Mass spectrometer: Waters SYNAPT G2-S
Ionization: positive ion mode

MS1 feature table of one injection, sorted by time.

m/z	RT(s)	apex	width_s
326.939	491	1.1e3	32
833.006	491	1.1e3	28
140.002	491	9.2e2	32
341.017	491	8.7e2	63
813.015	491	7.0e2	20
147.992	491	6.8e2	40
290.979	491	6.4e2	15
310.201	491	6.3e2	76
110.008	491	6.3e2	25
294.988	491	6.1e2	25
125.026	491	5.7e2	20
745.944	491	5.5e2	43
620.926	491	4.9e2	40
165.976	491	4.9e2	35
108.996	491	4.8e2	40
834.999	491	4.7e2	20
191.015	491	4.3e2	20
614.922	491	3.7e2	23
582.977	491	3.1e2	25
234.186	491	2.7e2	36
310.973	494	1.2e3	28
813.032	494	1.1e3	20
258.279	494	9.8e2	52
308.185	494	8.9e2	32
420.013	494	7.0e2	23
268.263	494	6.7e2	63
723.962	494	6.7e2	23
791.048	494	6.2e2	20
369.247	494	6.2e2	32
207.031	494	5.9e2	56
195.122	494	5.5e2	43
230.139	494	5.4e2	23
253.191	494	4.0e2	20
320.205	494	4.0e2	28
294.204	494	3.4e2	52
170.136	494	3.3e2	32
192.139	494	3.2e2	73
168.067	499	9.5e2	28
688.201	499	9.4e2	33
228.099	499	8.7e2	20
140.070	499	7.3e2	16
125.113	499	7.1e2	20
226.143	499	6.6e2	23
121.040	499	5.8e2	23
322.210	499	5.6e2	45
133.086	499	5.3e2	81
848.994	499	4.8e2	28
237.196	499	4.0e2	63
331.210	499	3.8e2	56
503.107	499	3.6e2	56
343.294	499	3.6e2	53
206.103	499	3.6e2	23
326.966	499	3.5e2	56
312.226	499	3.5e2	40
138.090	499	3.2e2	52
309.180	499	3.1e2	21
283.045	499	2.2e2	28
187.108	503	1.0e3	16
143.019	503	7.9e2	21
143.032	503	7.5e2	21
143.082	503	7.2e2	16
157.169	503	4.2e2	23
383.115	507	1.0e3	16
279.037	507	8.5e2	40
356.071	507	7.3e2	45
416.034	507	4.3e2	28
340.223	511	5.5e2	23
689.197	511	4.1e2	23
430.088	511	3.3e2	40
537.167	511	3.1e2	25
220.117	516	1.2e3	40
399.090	516	9.3e2	20
328.221	516	5.0e2	20
252.121	516	4.7e2	20
213.123	516	3.3e2	20
206.118	519	4.6e2	48
346.308	519	4.0e2	20
199.180	519	3.6e2	76
439.194	523	7.6e2	57
453.208	523	6.9e2	40
156.042	527	1.2e3	33
298.813	527	9.3e2	37
790.534	527	9.2e2	25
354.778	527	9.1e2	32
528.631	527	8.5e2	28
195.994	527	7.9e2	17
714.611	527	7.7e2	25
512.659	527	5.7e2	37
664.544	527	3.9e2	25
774.545	527	3.8e2	25
582.627	527	3.7e2	28
481.679	527	3.5e2	25
606.639	531	1.2e3	21
654.608	531	1.1e3	28
414.762	531	1.1e3	21
730.519	531	1.0e3	21
330.817	531	9.8e2	21
244.074	531	9.7e2	21
728.525	531	9.1e2	28
470.727	531	9.1e2	21
648.568	531	8.3e2	33
522.654	531	8.2e2	25
521.653	531	7.9e2	25
514.699	531	7.5e2	21
446.683	531	6.5e2	33
100.022	531	6.3e2	17
497.233	531	5.8e2	37
162.900	531	5.7e2	60
222.823	531	5.4e2	25
528.624	531	5.3e2	20
594.607	531	5.2e2	21
372.828	531	5.0e2	25
666.542	531	4.7e2	28
356.777	531	4.6e2	32
672.585	531	4.4e2	21
784.486	531	4.3e2	20
648.649	531	3.1e2	17
706.686	531	2.6e2	25
571.631	536	9.5e2	20
375.215	536	9.1e2	52
549.637	536	7.7e2	17
646.577	536	7.6e2	25
492.690	536	7.2e2	28
814.568	536	5.6e2	28
628.582	536	5.2e2	28
523.647	536	4.3e2	24
736.593	536	3.8e2	21
772.547	536	3.8e2	17
584.619	536	3.7e2	20
550.630	539	1.1e3	20
574.635	539	9.3e2	33
690.558	539	9.3e2	28
526.628	539	8.3e2	28
609.596	539	7.6e2	25
648.574	539	7.5e2	28
444.684	539	7.3e2	28
622.604	539	7.1e2	21
375.210	539	6.8e2	65
608.638	539	6.7e2	25
688.590	539	6.0e2	25
830.483	539	5.1e2	25
560.617	539	4.9e2	21
650.628	539	4.8e2	17
527.241	539	4.5e2	60
788.537	539	4.4e2	20
816.561	539	4.4e2	20
584.592	539	4.1e2	28
624.609	539	4.0e2	20
494.689	539	4.0e2	37
530.625	539	3.7e2	25
802.556	539	3.0e2	28
277.104	544	1.2e3	52
289.142	544	9.8e2	37
347.182	544	9.1e2	40
409.182	544	9.0e2	48
792.524	544	6.8e2	28
572.627	544	5.8e2	28
146.082	544	5.3e2	16
459.472	544	4.4e2	40
582.617	544	3.6e2	25
119.091	547	7.4e2	53
395.165	547	6.2e2	36
139.123	547	3.6e2	20
170.117	547	3.3e2	48
166.107	551	8.8e2	40
146.093	551	6.5e2	20
483.217	551	5.7e2	57
763.223	551	5.7e2	33
237.195	551	4.2e2	25
290.175	551	3.2e2	23
188.128	556	9.4e2	17
351.098	556	8.0e2	45
837.221	556	7.0e2	20
144.066	556	6.8e2	13
280.186	556	5.8e2	50
356.075	556	5.3e2	17
209.167	556	5.2e2	45
177.113	556	3.0e2	56
327.078	556	2.7e2	32
255.089	559	1.0e3	28
429.239	559	1.0e3	65
148.097	559	9.6e2	17
308.184	559	9.5e2	25
101.071	559	8.9e2	20
381.250	559	8.1e2	28
226.144	559	7.9e2	28
282.050	559	7.3e2	33
138.054	559	5.5e2	28
110.072	559	5.4e2	23
322.211	559	5.0e2	33
722.507	559	4.7e2	45
371.100	559	4.4e2	23
751.230	559	3.8e2	17
369.383	559	3.7e2	40
388.391	559	2.5e2	68
173.128	564	1.0e3	36
121.040	564	6.2e2	28
133.086	564	5.7e2	33
457.270	564	5.7e2	60
221.086	564	5.4e2	40
297.215	564	5.1e2	25
152.108	564	4.0e2	35
515.539	564	3.6e2	89
327.196	564	3.5e2	28
663.451	567	1.1e3	25
601.338	567	8.6e2	16
537.163	567	6.5e2	56
296.295	567	5.9e2	28
149.060	567	5.1e2	23
174.090	567	2.8e2	25
165.967	572	3.9e2	25
802.240	572	2.7e2	40
612.185	576	1.1e3	41
162.419	576	1.1e3	23
200.068	576	9.2e2	12
507.050	576	7.8e2	23
162.522	576	7.3e2	15
608.384	576	2.1e2	23
162.258	579	1.1e3	20
207.989	579	1.0e3	12
162.340	579	1.0e3	20
162.510	579	1.0e3	20
285.334	579	3.9e2	76
163.266	579	3.7e2	20
264.127	584	5.6e2	28
163.096	584	4.4e2	25
114.066	587	8.0e2	28
115.051	587	6.2e2	25
152.071	587	4.8e2	32
195.186	587	3.4e2	45
178.108	592	8.2e2	36
109.076	592	3.8e2	41
223.061	592	3.5e2	32
234.185	592	3.5e2	33
171.096	592	2.8e2	25
273.164	592	2.7e2	36
556.433	592	2.5e2	20
333.085	595	9.5e2	16
514.531	595	8.0e2	129
326.966	595	6.5e2	52
280.175	595	5.0e2	76
222.134	595	4.6e2	73
283.175	595	4.5e2	169
476.307	595	3.5e2	28
231.251	595	3.1e2	73
144.114	600	8.3e2	15
262.129	600	8.3e2	20
255.090	600	5.6e2	20
279.685	600	3.2e2	28
399.250	600	3.0e2	36
128.082	604	1.0e3	16
380.153	604	6.7e2	23
209.011	604	4.8e2	49
538.161	604	4.4e2	174
166.086	604	3.5e2	36
127.033	604	3.0e2	20
614.177	604	3.0e2	56
266.159	604	2.8e2	33
175.133	604	2.7e2	65
173.129	607	8.6e2	40
137.060	607	7.0e2	25
209.165	607	6.5e2	81
296.293	607	6.3e2	15
266.999	607	5.4e2	45
159.112	607	4.8e2	32
503.106	607	4.8e2	189
512.414	607	4.7e2	73
689.195	607	4.3e2	81
368.423	607	3.6e2	72
297.046	607	3.6e2	146
280.190	607	3.5e2	36
696.434	607	1.9e2	33
145.097	612	1.0e3	43
274.186	612	9.8e2	17
221.083	612	7.8e2	28
111.056	612	7.1e2	20
324.986	612	5.1e2	57
340.197	612	4.8e2	60
371.326	612	4.7e2	57
180.102	612	4.5e2	32
468.388	612	4.4e2	36
119.090	612	4.4e2	28
506.316	612	4.3e2	49
268.977	612	4.1e2	138
125.108	612	3.9e2	48
219.187	612	3.7e2	153
664.454	612	3.7e2	49
217.998	612	3.2e2	17
200.127	612	3.2e2	17
294.151	612	2.5e2	28
252.194	612	2.3e2	28
536.162	615	1.1e3	291
156.962	615	1.1e3	21
205.034	615	8.0e2	20
416.036	615	7.9e2	57
162.988	615	5.3e2	23
170.137	615	4.9e2	45
195.185	615	4.6e2	85
445.263	615	4.6e2	49
177.003	615	4.3e2	20
306.306	615	4.2e2	121
315.128	615	4.0e2	20
195.113	615	3.9e2	28
204.114	615	3.9e2	73
105.954	615	3.8e2	40
369.383	615	3.6e2	121
556.440	615	3.5e2	37
171.113	615	2.8e2	28
233.914	615	2.6e2	37
357.067	620	8.0e2	57
148.097	620	6.2e2	45
229.118	620	5.9e2	68
195.156	620	5.6e2	41
127.073	620	5.5e2	28
195.122	620	5.4e2	65
210.112	620	4.8e2	28
764.213	620	4.4e2	108
751.217	620	4.3e2	33
187.108	620	4.2e2	36
309.189	620	4.0e2	45
120.102	620	3.8e2	118
384.223	620	3.6e2	23
351.099	620	2.6e2	36
722.504	624	6.8e2	28
144.048	624	4.6e2	48
223.065	624	4.5e2	28
209.201	624	4.4e2	49
187.144	624	4.4e2	81
111.092	624	3.1e2	36
200.041	628	1.2e3	33
356.069	628	1.1e3	202
247.165	628	6.4e2	28
838.235	628	4.8e2	52
139.123	628	3.7e2	194
506.277	628	2.5e2	45
331.210	632	8.7e2	33
398.841	632	6.1e2	15
359.239	632	5.8e2	48
348.326	632	4.9e2	201
182.190	632	4.7e2	302
191.077	632	4.3e2	28
146.926	632	2.9e2	17
592.803	635	1.2e3	12
462.878	635	1.1e3	15
462.819	635	1.0e3	20
396.847	635	8.6e2	25
173.079	635	7.8e2	52
349.182	635	6.8e2	37
332.894	635	4.9e2	25
393.208	635	4.7e2	32
271.153	635	4.7e2	52
473.343	635	3.3e2	24
305.156	640	9.4e2	48
799.242	640	8.3e2	146
159.077	640	6.9e2	40
417.032	640	4.8e2	98
337.105	640	4.3e2	52
178.058	644	1.2e3	53
413.264	644	9.9e2	68
387.086	644	9.0e2	12
364.119	644	8.4e2	17
283.018	644	7.2e2	21
116.071	644	6.5e2	25
467.244	644	5.7e2	57
335.123	648	8.2e2	40
423.220	648	6.7e2	57
379.193	648	6.6e2	35
514.528	648	6.3e2	61
332.181	648	5.8e2	25
215.125	648	5.7e2	40
441.295	648	5.6e2	88
120.982	648	4.8e2	68
327.197	648	3.2e2	44
332.211	648	2.8e2	32
203.053	652	8.9e2	25
195.113	652	5.3e2	37
231.251	652	4.3e2	81
236.164	652	3.8e2	60
231.083	652	3.4e2	45
211.913	652	3.3e2	53
189.161	657	6.1e2	48
250.128	657	6.0e2	45
365.135	657	5.8e2	72
801.240	657	4.8e2	201
187.126	657	3.7e2	28
285.334	657	2.8e2	52
138.054	657	2.7e2	35
331.208	660	1.2e3	33
722.505	660	8.2e2	81
414.267	660	4.4e2	41
153.860	660	3.9e2	153
250.942	660	3.4e2	25
342.016	664	7.2e2	174
310.148	664	6.7e2	20
119.088	664	4.8e2	206
125.109	668	4.5e2	28
137.045	668	3.2e2	28
763.215	672	1.1e3	181
226.143	672	9.7e2	110
340.157	672	9.5e2	21
